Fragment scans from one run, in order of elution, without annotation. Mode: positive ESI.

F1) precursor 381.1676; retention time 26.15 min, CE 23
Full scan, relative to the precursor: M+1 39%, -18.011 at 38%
strong (>30%): 381.167
medium (5-30%): 130.033 73.095 188.094 216.248 307.925
weak (<5%): 89.878 89.967

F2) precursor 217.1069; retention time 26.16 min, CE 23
strong (>30%): 217.107 155.070
medium (5-30%): 75.093

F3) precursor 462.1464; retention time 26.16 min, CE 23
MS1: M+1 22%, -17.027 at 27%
strong (>30%): 305.154 224.132 69.975 62.935 440.036

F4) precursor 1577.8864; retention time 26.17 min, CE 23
strong (>30%): 200.247 578.262 167.058 591.317 227.728 632.210 352.654

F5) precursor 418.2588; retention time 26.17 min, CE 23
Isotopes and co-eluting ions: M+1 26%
strong (>30%): 337.934 356.773 364.776 78.928 64.042 72.937 404.699

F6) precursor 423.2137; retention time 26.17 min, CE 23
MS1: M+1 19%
strong (>30%): 423.214
medium (5-30%): 80.893 311.667 191.984 86.005

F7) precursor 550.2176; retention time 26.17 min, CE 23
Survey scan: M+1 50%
strong (>30%): 340.415 193.938 190.913 91.114

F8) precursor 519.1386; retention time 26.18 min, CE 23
strong (>30%): 299.062 486.373 149.062 120.902 415.036 456.979 133.886 103.957

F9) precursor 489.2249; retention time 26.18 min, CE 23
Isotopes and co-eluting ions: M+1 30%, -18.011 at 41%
strong (>30%): 489.224
medium (5-30%): 418.993 54.646 177.312 110.434 56.107 57.452 295.568 138.275 56.307 66.090 59.097 57.219

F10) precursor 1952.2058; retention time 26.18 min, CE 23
strong (>30%): 1249.700 1880.423 150.188 833.960 264.511 871.287 300.362

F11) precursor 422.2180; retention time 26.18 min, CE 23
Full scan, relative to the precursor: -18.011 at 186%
strong (>30%): 299.848 104.091 109.868 102.987

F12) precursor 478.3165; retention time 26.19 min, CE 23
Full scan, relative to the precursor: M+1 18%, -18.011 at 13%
strong (>30%): 462.757 371.050 425.306 128.964 371.083

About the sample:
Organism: Homo sapiens
MS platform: Thermo Orbitrap Exploris 240
Study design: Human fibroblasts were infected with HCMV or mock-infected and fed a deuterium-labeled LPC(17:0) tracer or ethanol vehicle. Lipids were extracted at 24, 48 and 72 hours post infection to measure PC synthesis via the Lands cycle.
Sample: material: cultured fibroblast cells; time: 48 hours post infection; strain: HFF-hTERT fibroblasts; treatment: mock infection; infection status: Uninfected
Project: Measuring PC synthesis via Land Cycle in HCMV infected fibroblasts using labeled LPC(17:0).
